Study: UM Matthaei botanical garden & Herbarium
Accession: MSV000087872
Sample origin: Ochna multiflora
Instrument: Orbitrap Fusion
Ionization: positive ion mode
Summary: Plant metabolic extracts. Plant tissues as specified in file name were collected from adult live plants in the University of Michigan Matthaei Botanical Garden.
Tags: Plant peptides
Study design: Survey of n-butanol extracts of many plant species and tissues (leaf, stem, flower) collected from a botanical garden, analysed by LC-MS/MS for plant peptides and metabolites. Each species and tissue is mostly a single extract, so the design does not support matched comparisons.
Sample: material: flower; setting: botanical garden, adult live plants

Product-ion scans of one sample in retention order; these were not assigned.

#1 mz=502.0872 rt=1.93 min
major (over 30%) at m/z 219.0170, 237.0276, 368.0646, 386.0753, 502.0866.
moderate (5 to 30%) at m/z 206.0120, 224.0225, 323.0434, 484.0771.
minor (up to 5%) at m/z 242.0339.

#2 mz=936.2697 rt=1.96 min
major (over 30%) at m/z 358.1279.
moderate (5 to 30%) at m/z 163.0396, 179.0706, 191.0706, 316.1186, 340.1194, 341.1031, 476.1357, 766.2128, 936.2647.

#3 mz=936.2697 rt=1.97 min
major (over 30%) at m/z 358.1280.
moderate (5 to 30%) at m/z 179.0708, 196.0973, 316.1183, 337.7661, 340.1195, 341.1016, 476.1348, 766.2072, 936.2699.

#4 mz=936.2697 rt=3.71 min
major (over 30%) at m/z 358.1278.
moderate (5 to 30%) at m/z 191.0697, 341.1010.
minor (up to 5%) at m/z 179.0705, 196.0967, 208.0979, 313.1071, 323.0912, 328.1214, 340.1186.

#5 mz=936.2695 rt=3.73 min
major (over 30%) at m/z 358.1278.
moderate (5 to 30%) at m/z 191.0706, 313.1081, 340.1163, 341.1009.
minor (up to 5%) at m/z 132.9738, 255.0698, 283.1841, 337.7992, 877.0090.

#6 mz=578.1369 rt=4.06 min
major (over 30%) at m/z 123.0440, 127.0389, 163.0387, 245.0437, 246.0470, 247.0596, 275.0537, 287.0542, 288.0576, 408.0781.

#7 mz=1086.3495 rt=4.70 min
major (over 30%) at m/z 602.2126, 764.2434.
moderate (5 to 30%) at m/z 461.1335, 623.1697, 746.2327, 796.2657, 884.2667, 916.2925, 1054.3235, 1086.3446.

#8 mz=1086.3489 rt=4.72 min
major (over 30%) at m/z 602.2111, 764.2456.
moderate (5 to 30%) at m/z 461.1353, 623.1643, 634.2422, 746.2285, 796.2717, 884.2614, 1054.3127, 1086.3400.

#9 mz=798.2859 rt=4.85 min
major (over 30%) at m/z 313.1186, 473.1341, 614.2120, 766.2592.
moderate (5 to 30%) at m/z 455.1236, 475.1483, 607.1765, 625.1785, 646.2401, 748.2495.

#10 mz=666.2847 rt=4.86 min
major (over 30%) at m/z 475.1685, 616.2475.
moderate (5 to 30%) at m/z 303.1326, 304.1365, 313.1160, 314.1216, 474.1651, 476.1769, 598.2383, 648.2698.

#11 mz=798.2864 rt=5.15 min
major (over 30%) at m/z 614.2120.
moderate (5 to 30%) at m/z 140.0705, 261.1233, 284.0910, 302.1024, 313.1174, 475.1489, 646.2395, 748.2469, 766.2603.

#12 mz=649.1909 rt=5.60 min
major (over 30%) at m/z 137.0232, 287.0545, 423.0703, 497.1448.
moderate (5 to 30%) at m/z 337.8836, 405.0596, 435.0710, 479.1307, 491.1325, 557.1079.

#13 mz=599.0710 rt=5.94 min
major (over 30%) at m/z 387.0380, 405.0488.
moderate (5 to 30%) at m/z 351.0163, 369.0294, 429.0486, 513.0705, 531.0782, 537.0696, 555.0870, 599.0774.

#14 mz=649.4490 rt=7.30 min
major (over 30%) at m/z 177.0880, 193.1196, 207.0984, 223.1294, 253.1405.
moderate (5 to 30%) at m/z 223.1497, 337.8107, 369.2239.
